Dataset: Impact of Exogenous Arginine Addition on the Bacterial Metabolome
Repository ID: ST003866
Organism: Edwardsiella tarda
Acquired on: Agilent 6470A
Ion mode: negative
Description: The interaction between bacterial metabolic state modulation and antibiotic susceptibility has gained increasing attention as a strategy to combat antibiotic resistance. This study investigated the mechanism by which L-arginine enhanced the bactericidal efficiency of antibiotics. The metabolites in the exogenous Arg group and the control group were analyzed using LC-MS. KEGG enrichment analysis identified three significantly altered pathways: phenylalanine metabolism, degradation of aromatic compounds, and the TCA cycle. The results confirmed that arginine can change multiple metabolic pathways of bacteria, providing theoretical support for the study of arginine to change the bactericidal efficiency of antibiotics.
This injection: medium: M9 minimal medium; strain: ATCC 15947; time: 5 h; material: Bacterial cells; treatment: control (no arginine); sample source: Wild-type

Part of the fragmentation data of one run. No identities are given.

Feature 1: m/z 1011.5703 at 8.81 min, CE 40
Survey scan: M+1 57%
152.995 999
78.958 767
253.217 320
1011.572 296
267.233 229
546.283 168
560.299 147
96.969 80
218.022 37
693.831 33
407.219 30
717.252 25
406.990 22
164.988 21
357.761 20

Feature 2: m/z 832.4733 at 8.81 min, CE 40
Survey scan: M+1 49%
152.995 999
78.958 706
381.204 525
253.217 394
450.265 315
227.201 153
221.900 148
407.218 91
436.253 80
444.842 73

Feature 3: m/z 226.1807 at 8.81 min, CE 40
209.190 999
226.182 979
158.978 448
130.982 442
221.878 435
143.028 196
73.951 186

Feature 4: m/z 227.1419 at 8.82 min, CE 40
227.201 999
227.254 11
227.134 10
227.147 6

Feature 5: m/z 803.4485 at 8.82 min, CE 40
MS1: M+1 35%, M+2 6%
152.995 999
407.220 579
78.958 482
227.201 216
395.219 106
96.968 57
171.005 34
150.979 25
408.226 21

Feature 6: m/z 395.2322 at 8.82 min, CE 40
227.201 999
228.205 27
185.021 25
78.958 23
217.890 23
110.984 21

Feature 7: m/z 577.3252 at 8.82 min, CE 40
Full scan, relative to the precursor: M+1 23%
267.233 999
152.995 711
577.327 548
78.958 243
253.217 49
560.300 44
96.968 40
268.236 23

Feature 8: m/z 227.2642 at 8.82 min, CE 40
227.202 999
227.257 9
227.266 8
227.149 7
227.159 6

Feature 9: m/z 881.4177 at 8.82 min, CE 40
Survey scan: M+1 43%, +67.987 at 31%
227.201 999
395.220 344
463.208 113
813.430 72
78.958 46
110.984 35
228.204 29
185.021 26

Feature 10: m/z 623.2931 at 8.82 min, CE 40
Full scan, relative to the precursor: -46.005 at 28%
152.995 999
78.958 520
407.219 177
253.217 174
561.296 102
96.968 57
450.265 55
422.243 50
560.270 33
254.221 28
153.998 27
579.309 24
171.006 22
592.298 20

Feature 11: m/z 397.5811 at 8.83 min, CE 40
229.207 999
227.201 723
228.205 540
96.959 81
78.958 46
230.209 40
110.984 39
187.026 22

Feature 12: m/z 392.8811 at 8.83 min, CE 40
225.186 999
325.184 75
78.958 69
167.010 63
110.984 55
185.021 40
225.212 34
225.160 33

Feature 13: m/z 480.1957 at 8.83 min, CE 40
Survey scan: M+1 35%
253.217 999
227.201 304
61.987 227
78.958 167
152.995 121
480.197 117
96.968 93
217.823 66
395.220 53
255.223 52
254.220 41
140.011 33
217.850 31

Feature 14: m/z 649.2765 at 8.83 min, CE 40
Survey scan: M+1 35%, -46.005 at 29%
78.958 999
152.995 823
171.005 374
649.275 281
267.231 150
421.237 101
96.968 55
227.201 46
190.033 35

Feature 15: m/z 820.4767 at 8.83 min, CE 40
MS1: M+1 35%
227.201 999
424.246 354
395.223 159
78.958 110
224.879 77
769.793 56
563.657 56
789.379 46
143.959 44
163.930 41

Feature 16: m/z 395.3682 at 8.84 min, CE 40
227.201 999
228.205 59
78.958 23
185.021 22
110.984 21

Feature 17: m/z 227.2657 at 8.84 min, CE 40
217.712 999
56.799 598
217.739 576

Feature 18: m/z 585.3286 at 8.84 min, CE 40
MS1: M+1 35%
253.217 999
585.333 464
152.995 445
78.958 332
151.086 45
96.969 35
331.106 35
254.220 34
227.201 31
450.262 30

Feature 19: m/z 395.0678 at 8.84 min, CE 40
227.201 999
228.205 34
185.021 26
78.958 23
110.984 21

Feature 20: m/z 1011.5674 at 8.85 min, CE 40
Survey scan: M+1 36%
152.995 999
78.958 721
1011.569 260
267.233 246
253.217 233
546.285 172
560.302 125
96.968 76
122.000 30
171.005 27
589.336 27
253.244 23

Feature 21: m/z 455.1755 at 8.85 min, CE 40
227.201 999
423.215 190
152.995 170
78.958 96
228.204 26
455.178 26
195.006 22
227.032 22

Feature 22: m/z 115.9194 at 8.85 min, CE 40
115.920 999
99.925 325
100.925 14

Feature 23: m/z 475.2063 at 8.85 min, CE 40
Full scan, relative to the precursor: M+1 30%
152.995 999
78.958 469
407.220 401
279.233 308
96.968 71
221.860 38
171.006 37
221.881 24
475.202 22
408.226 21

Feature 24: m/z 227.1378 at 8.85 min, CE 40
217.730 999
217.704 555
56.799 538

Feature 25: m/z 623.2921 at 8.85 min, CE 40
152.995 999
78.958 513
253.217 185
407.221 183
561.294 82
96.968 67
220.939 59
450.265 53
422.240 50
267.233 44
153.998 34
171.005 32
421.237 32
560.265 32
150.978 20

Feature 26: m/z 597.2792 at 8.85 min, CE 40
152.995 999
78.958 577
227.201 254
381.205 252
535.279 142
217.779 94
217.820 74
424.249 67
268.235 53
267.233 47
96.968 47
253.217 37
224.881 36
450.263 35
153.998 32
521.270 30
553.292 29
150.979 29
224.859 26
566.279 24
250.725 21
510.341 20

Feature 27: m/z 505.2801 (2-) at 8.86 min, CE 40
253.217 999
267.233 984
505.281 877
152.995 697
78.958 316
218.234 293
219.128 159
743.332 135
227.201 132
219.107 106
757.343 104
219.148 102
218.267 93
196.037 69
140.010 59
907.648 57
340.982 57
254.221 56
268.236 56
827.957 52
218.294 51
106.469 51

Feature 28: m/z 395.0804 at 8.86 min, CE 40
227.201 999
228.205 37
185.021 26
78.958 24
110.984 20

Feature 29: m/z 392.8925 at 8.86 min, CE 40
225.185 999
325.182 139
78.958 93
110.984 60
167.011 47
225.160 44
372.987 30
185.022 30
183.012 29
362.707 22

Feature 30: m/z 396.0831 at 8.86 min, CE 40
228.205 999
227.201 577
78.958 68
110.984 45
185.021 30
217.839 26

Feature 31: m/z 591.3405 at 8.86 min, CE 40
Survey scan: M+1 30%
267.233 999
152.995 358
591.343 305
78.958 260
218.074 95
253.217 88
547.285 87
254.220 49
268.237 46
407.220 32
96.968 30
560.271 28
227.201 24
153.998 23

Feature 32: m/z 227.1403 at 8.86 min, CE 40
56.799 999

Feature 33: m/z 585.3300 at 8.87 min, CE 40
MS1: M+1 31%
253.217 999
152.995 526
585.332 500
78.958 408
219.142 142
219.168 78
331.109 34
450.262 31
162.893 29
253.263 28
254.223 28
253.187 28
76.029 22

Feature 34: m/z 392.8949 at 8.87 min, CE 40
225.186 999
325.183 126
78.958 75
110.984 72
167.010 48
185.021 33
365.164 21

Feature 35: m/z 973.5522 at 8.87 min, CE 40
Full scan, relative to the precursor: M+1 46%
577.326 999
267.233 863
152.995 780
78.958 340
227.201 95
578.334 71
577.425 70
96.968 60
694.036 56
122.073 46
289.083 41

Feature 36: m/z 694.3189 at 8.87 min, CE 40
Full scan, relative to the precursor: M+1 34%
152.995 999
78.958 895
558.284 505
192.987 319
267.233 217
540.275 199
498.267 141
208.038 141
290.039 119
196.036 103
126.904 94
224.871 94
96.968 92
272.031 76
166.216 61
110.995 54

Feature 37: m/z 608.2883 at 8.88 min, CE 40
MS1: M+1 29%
152.995 999
78.958 654
253.217 392
217.760 220
407.218 141
267.231 137
219.138 80
576.265 67
219.117 66
96.968 61
227.201 61
546.282 56
410.226 47
171.005 44
153.999 43
450.263 42
217.789 37
154.999 35
520.267 34
219.160 33
219.098 32
573.058 30

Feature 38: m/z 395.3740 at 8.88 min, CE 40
227.201 999
228.205 32
78.958 28
110.984 23
185.021 22

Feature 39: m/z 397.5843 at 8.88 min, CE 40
229.207 999
227.201 739
228.205 543
96.959 62
217.815 62
78.958 55
230.209 44
110.984 37
187.025 26

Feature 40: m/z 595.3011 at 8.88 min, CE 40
152.995 999
78.958 457
421.236 207
595.301 207
267.233 128
253.217 89
563.283 75
96.968 61
254.222 53
153.999 40
464.278 34
173.056 27
171.006 25
451.266 21
150.979 20

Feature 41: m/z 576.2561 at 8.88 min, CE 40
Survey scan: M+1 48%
267.233 999
152.995 784
78.958 277
560.299 44
96.968 42
576.257 35
253.217 31

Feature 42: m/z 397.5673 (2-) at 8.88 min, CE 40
229.207 999
227.201 721
228.205 511
96.959 44
217.782 43
110.984 36
78.958 34
230.210 33
187.026 22
185.022 20

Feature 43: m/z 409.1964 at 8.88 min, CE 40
152.995 999
78.958 707
154.999 508
153.998 318
80.962 122
96.968 101
218.980 49
227.201 34
110.984 30
171.006 29
180.990 23
98.973 22

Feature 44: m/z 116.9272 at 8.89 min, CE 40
116.928 999
99.925 186
100.925 35

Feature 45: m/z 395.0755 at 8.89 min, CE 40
227.201 999
228.205 39
78.958 28
185.021 24
110.984 22

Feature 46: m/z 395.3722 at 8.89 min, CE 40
227.201 999
228.205 46
78.958 34
185.021 28
110.984 27

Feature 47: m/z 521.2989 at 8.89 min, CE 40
267.233 999
152.995 334
228.205 310
227.201 248
78.958 246
112.984 193
248.960 72
292.059 61
217.801 57
217.828 39
293.062 38
153.998 30
96.969 29
316.947 28
253.059 27
180.972 23
268.237 23
453.180 21

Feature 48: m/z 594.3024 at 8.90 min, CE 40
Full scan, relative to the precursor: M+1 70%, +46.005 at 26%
152.995 999
78.958 466
253.217 301
562.278 264
217.759 181
450.263 84
267.233 74
96.968 71
421.237 50
153.998 42
480.175 33
268.237 32
407.222 29
154.999 25
164.926 23

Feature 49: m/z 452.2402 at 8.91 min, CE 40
227.201 999
452.240 474
255.223 263
78.958 262
112.984 231
152.995 215
254.221 205
253.217 188
248.960 72
110.984 52
224.033 41
284.231 38
228.204 34
227.175 34
180.972 33
241.217 22
196.037 20
140.011 20

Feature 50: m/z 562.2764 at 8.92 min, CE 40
152.995 999
78.958 523
253.217 483
254.220 238
450.262 173
268.236 138
267.233 90
218.248 73
96.968 53
307.071 50
407.220 46
153.998 44
408.224 34
308.077 33

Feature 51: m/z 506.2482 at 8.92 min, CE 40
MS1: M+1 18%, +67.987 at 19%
241.217 999
438.262 736
267.233 551
78.958 288
152.995 259
253.217 231
268.236 140
196.037 107
254.220 106
140.011 61
218.241 43
309.242 35
214.048 30
270.853 21

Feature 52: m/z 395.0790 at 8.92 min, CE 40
227.201 999
167.010 47
78.958 46
110.984 39
228.205 33
185.021 23

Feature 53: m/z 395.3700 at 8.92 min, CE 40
227.201 999
78.958 51
228.205 46
167.011 45
110.984 41
185.021 23

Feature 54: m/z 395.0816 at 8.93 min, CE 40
227.202 999
167.010 71
78.958 64
110.984 53
228.205 37
185.021 24

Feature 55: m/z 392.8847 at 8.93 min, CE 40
225.186 999
325.183 249
217.816 173
217.843 115
110.984 101
78.958 85
183.011 48
167.011 33
352.982 33
322.798 24
181.042 23
179.954 23

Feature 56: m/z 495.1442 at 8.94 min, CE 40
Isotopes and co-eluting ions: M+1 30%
495.146 999
78.958 644
196.894 356
193.907 335
179.891 278
178.883 217
115.919 184
194.915 160
99.925 138
116.927 126
110.984 115
218.172 102
152.995 98
267.233 97
180.899 84
227.201 77
218.145 77
266.937 52
140.010 48
164.904 46
100.932 37
55.016 36

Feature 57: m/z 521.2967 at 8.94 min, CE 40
267.233 999
228.205 361
152.995 346
227.201 327
78.958 273
112.984 239
218.178 119
248.960 95
292.059 79
293.064 55
180.971 48
153.997 43
464.274 39
96.968 35
253.215 31
253.056 28
316.947 27
453.179 23
267.264 22
196.894 21

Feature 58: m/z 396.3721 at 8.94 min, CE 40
228.205 999
227.201 309
78.958 100
167.011 79
110.984 78
229.207 25
168.014 22

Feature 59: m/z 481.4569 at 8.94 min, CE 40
253.217 999
152.995 273
78.958 142
254.221 48
227.032 34

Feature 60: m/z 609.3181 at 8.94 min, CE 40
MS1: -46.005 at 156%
152.995 999
78.958 489
609.319 181
421.236 151
253.217 96
254.220 94
217.798 93
217.825 70
560.263 57
578.277 45
267.234 40
153.998 39
96.969 38
171.006 38
559.253 26
407.221 22
